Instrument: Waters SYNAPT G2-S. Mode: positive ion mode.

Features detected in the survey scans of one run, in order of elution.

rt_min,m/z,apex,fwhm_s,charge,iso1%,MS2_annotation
2.62,265.154,7.1e3,25,-,-,
2.62,207.100,6.5e3,43,-,-,
2.62,259.095,4.1e3,21,-,-,
2.62,193.085,3.7e3,30,-,-,
2.70,503.116,7.8e5,12,-,-,Malonyldaidzin; C24H22O12 [M+H]+
2.70,255.065,3.9e5,16,1,14,
2.70,271.060,3.6e5,21,1,14,
2.70,433.111,9.4e4,26,-,-,
2.70,234.148,8.4e4,17,1,15,
2.70,206.079,8.1e4,17,-,-,
2.70,196.094,4.7e4,16,-,-,
2.70,252.120,4.7e4,21,-,-,
2.70,447.090,3.9e4,14,-,-,
2.70,307.114,3.1e4,21,-,-,
2.70,109.065,1.5e4,26,-,-,
2.70,341.119,1.4e4,34,-,-,
2.70,223.094,1.4e4,17,-,-,
2.70,287.054,1.1e4,21,-,-,
2.70,280.116,9.7e3,26,-,-,
2.70,440.187,8.1e3,21,-,-,
2.70,193.121,7.0e3,26,-,-,
2.70,274.107,6.3e3,39,-,-,
2.70,227.070,6.0e3,17,-,-,
2.70,312.144,5.0e3,26,-,-,
2.70,267.156,3.1e3,30,-,-,
2.76,273.075,1.7e5,30,-,-,C15H13O5+
2.76,238.105,1.3e5,14,-,-,
2.76,207.065,4.5e4,21,-,-,
2.76,355.171,2.3e4,17,-,-,
2.76,285.075,2.2e4,42,1,19,
2.76,177.054,1.7e4,30,-,-,
2.76,249.110,1.6e4,17,-,-,
2.76,357.151,1.2e4,21,-,-,
2.76,301.070,1.0e4,30,-,-,
2.76,147.044,8.9e3,22,-,-,
2.76,195.099,8.9e3,22,-,-,
2.76,429.171,4.4e3,39,-,-,
2.76,292.118,4.0e3,52,-,-,
2.76,281.135,3.9e3,51,-,-,
2.76,123.080,3.7e3,60,-,-,
2.76,189.090,3.2e3,34,-,-,
2.85,178.086,8.0e4,17,-,-,C10H12NO2+
2.85,150.091,5.2e4,17,-,-,
2.85,132.081,4.2e4,17,-,-,
2.85,246.073,3.2e4,34,-,-,
2.85,131.049,2.4e4,22,-,-,
2.85,103.054,1.7e4,30,-,-,
2.85,235.107,1.3e4,26,-,-,
2.85,239.125,1.1e4,26,-,-,
2.85,399.161,1.1e4,30,-,-,
2.85,223.131,6.3e3,21,-,-,
2.85,619.125,4.7e3,21,-,-,
2.85,151.039,3.9e3,34,-,-,
2.85,283.151,3.8e3,26,-,-,
2.85,325.161,3.8e3,51,-,-,
2.91,208.094,5.3e5,17,-,-,
2.91,248.126,2.6e4,17,-,-,
2.91,373.146,2.4e4,21,-,-,
2.91,226.144,1.9e4,17,-,-,
2.91,337.161,1.1e4,26,-,-,
2.91,359.166,1.1e4,17,-,-,
2.91,239.089,9.9e3,47,-,-,
2.91,343.135,8.6e3,21,-,-,
2.91,303.132,7.6e3,26,-,-,
2.91,180.138,5.1e3,16,-,-,
2.91,399.126,5.0e3,21,-,-,
2.91,129.069,4.1e3,55,-,-,
2.91,427.157,3.7e3,16,-,-,
2.91,246.111,3.6e3,12,-,-,
2.99,255.065,8.3e4,21,-,-,
2.99,327.176,4.8e4,16,-,-,
2.99,267.137,4.1e4,12,-,-,
2.99,250.143,3.8e4,26,-,-,
2.99,661.133,1.6e4,16,-,-,
2.99,369.150,1.4e4,25,1,23,
2.99,107.049,1.0e4,16,-,-,
2.99,181.049,7.7e3,16,-,-,
2.99,297.166,7.1e3,25,-,-,
2.99,159.081,6.7e3,25,-,-,
2.99,437.139,6.3e3,34,-,-,
2.99,147.080,5.6e3,21,-,-,
3.05,264.120,3.1e4,30,-,-,
3.05,286.107,1.7e4,17,-,-,
3.05,277.046,1.7e4,17,-,-,
3.05,313.160,1.4e4,17,-,-,
3.05,282.131,1.3e4,35,-,-,
3.05,242.138,7.3e3,21,-,-,
3.05,455.185,5.8e3,26,-,-,
3.05,413.175,5.5e3,38,-,-,
3.05,351.139,4.6e3,60,-,-,
3.05,307.151,4.0e3,30,-,-,
3.05,339.176,3.7e3,38,-,-,
3.05,308.149,3.2e3,35,-,-,
3.12,239.139,6.5e4,26,-,-,
3.12,447.090,5.1e4,16,-,-,
3.12,134.096,5.1e4,21,-,-,
3.12,162.091,2.3e4,21,-,-,
3.12,385.145,2.1e4,35,-,-,
3.12,225.109,1.9e4,16,-,-,
3.12,109.101,1.6e4,12,-,-,
